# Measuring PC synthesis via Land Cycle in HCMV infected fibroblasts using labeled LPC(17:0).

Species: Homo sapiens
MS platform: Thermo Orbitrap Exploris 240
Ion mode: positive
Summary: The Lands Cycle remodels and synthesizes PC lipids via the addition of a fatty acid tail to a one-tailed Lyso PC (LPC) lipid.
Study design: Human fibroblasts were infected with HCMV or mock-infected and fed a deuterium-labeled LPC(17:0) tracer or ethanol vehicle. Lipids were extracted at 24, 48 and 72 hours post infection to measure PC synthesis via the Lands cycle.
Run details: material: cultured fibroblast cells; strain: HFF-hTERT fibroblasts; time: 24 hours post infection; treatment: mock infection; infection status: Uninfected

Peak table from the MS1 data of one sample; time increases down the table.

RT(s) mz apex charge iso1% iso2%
504 798.6806 5.5e5 1 44 -
504 834.6778 4.0e5 - - -
504 862.5684 1.8e5 - - -
504 856.6183 1.8e5 - - -
504 890.7432 1.2e5 - - -
504 934.6371 1.1e5 - - -
505 610.5765 5.9e5 1 44 -
505 806.6496 4.0e5 1 53 -
505 524.5401 1.7e5 - - -
505 711.6970 1.6e5 - - -
505 965.6233 1.6e5 - - -
505 371.1012 1.2e5 - - -
505 832.5826 1.2e5 - - -
505 955.6145 1.0e5 - - -
505 313.2736 5.0e5 - - -
505 822.5977 3.6e5 1 64 -
505 721.7178 2.6e5 - - -
505 235.1692 2.0e5 - - -
505 844.6650 1.8e5 1 81 -
505 448.2694 1.2e5 - - -
505 866.5863 9.0e4 - - -
505 766.6547 7.9e4 - - -
505 674.5044 6.7e4 - - -
506 607.4696 4.2e5 1 45 -
506 656.6185 3.9e5 1 44 -
506 628.5872 2.8e5 1 47 -
506 971.6398 2.2e5 1 69 -
506 762.5888 2.1e5 - - -
506 750.5421 8.8e4 - - -
507 828.6471 6.5e5 - - -
507 749.7120 3.1e5 1 46 -
507 846.6775 2.3e5 1 54 -
507 824.6966 2.2e5 - - -
507 844.5790 1.5e5 - - -
507 866.6023 1.4e5 - - -
507 849.6192 1.2e5 - - -
507 869.6052 9.4e4 - - -
507 644.5977 9.3e4 - - -
507 717.6794 8.2e4 - - -
507 668.6185 8.0e4 - - -
508 380.3522 5.1e5 - - -
508 791.6352 2.0e5 - - -
508 279.0932 1.2e5 - - -
508 776.6423 1.1e5 - - -
508 858.5229 6.6e4 - - -
509 579.5346 1.9e5 - - -
509 914.6024 1.0e5 - - -
509 619.5272 1.0e5 - - -
509 882.6334 1.9e5 1 38 -
509 861.6805 1.6e5 1 58 -
509 578.5870 1.4e5 - - -
509 915.6062 1.4e5 - - -
509 751.5611 1.2e5 - - -
509 840.7269 1.0e5 - - -
510 774.6368 7.1e5 1 49 -
510 756.6340 1.9e5 1 67 -
510 889.6478 7.1e4 - - -
511 789.6850 6.8e5 1 54 -
511 1164.8327 3.0e5 1 57 -
511 804.5871 2.6e5 1 61 -
511 634.6131 1.8e5 1 33 -
511 1186.8149 1.8e5 1 76 -
511 682.6338 1.6e5 - - -
511 633.4852 1.3e5 - - -
511 740.6565 1.2e5 - - -
511 808.6207 1.1e5 - - -
511 654.6026 1.1e5 - - -
511 856.6416 8.1e4 - - -
512 890.6020 3.3e5 1 60 38
512 716.6756 1.6e5 - - -
512 912.5834 1.4e5 1 56 -
512 469.4251 1.2e5 - - -
512 637.5375 1.1e5 - - -
512 632.5821 8.6e4 - - -
512 1369.3834 8.3e4 - - -
512 827.5727 5.8e4 - - -
513 773.7289 3.2e5 1 52 -
513 694.5904 1.7e5 - - -
513 733.7177 1.6e5 1 50 -
513 684.5684 1.4e5 - - -
513 748.5270 1.4e5 1 61 -
513 673.6122 1.3e5 - - -
513 822.6812 1.2e5 - - -
513 610.5918 1.2e5 - - -
513 690.6499 6.6e4 - - -
513 763.6044 2.5e5 - - -
513 850.6305 1.7e5 - - -
513 652.6237 8.8e4 - - -
513 371.3156 6.4e4 - - -
513 521.3666 6.2e4 - - -
513 286.3014 6.1e4 - - -
514 818.6533 4.3e5 1 22 -
514 732.5899 8.0e4 - - -
514 809.6244 6.2e4 - - -
515 666.6393 2.6e5 - - -
515 904.6388 1.8e5 - - -
515 622.6129 1.1e5 - - -
515 826.6574 9.5e4 - - -
515 608.5973 8.9e4 - - -
515 640.5507 6.9e4 - - -
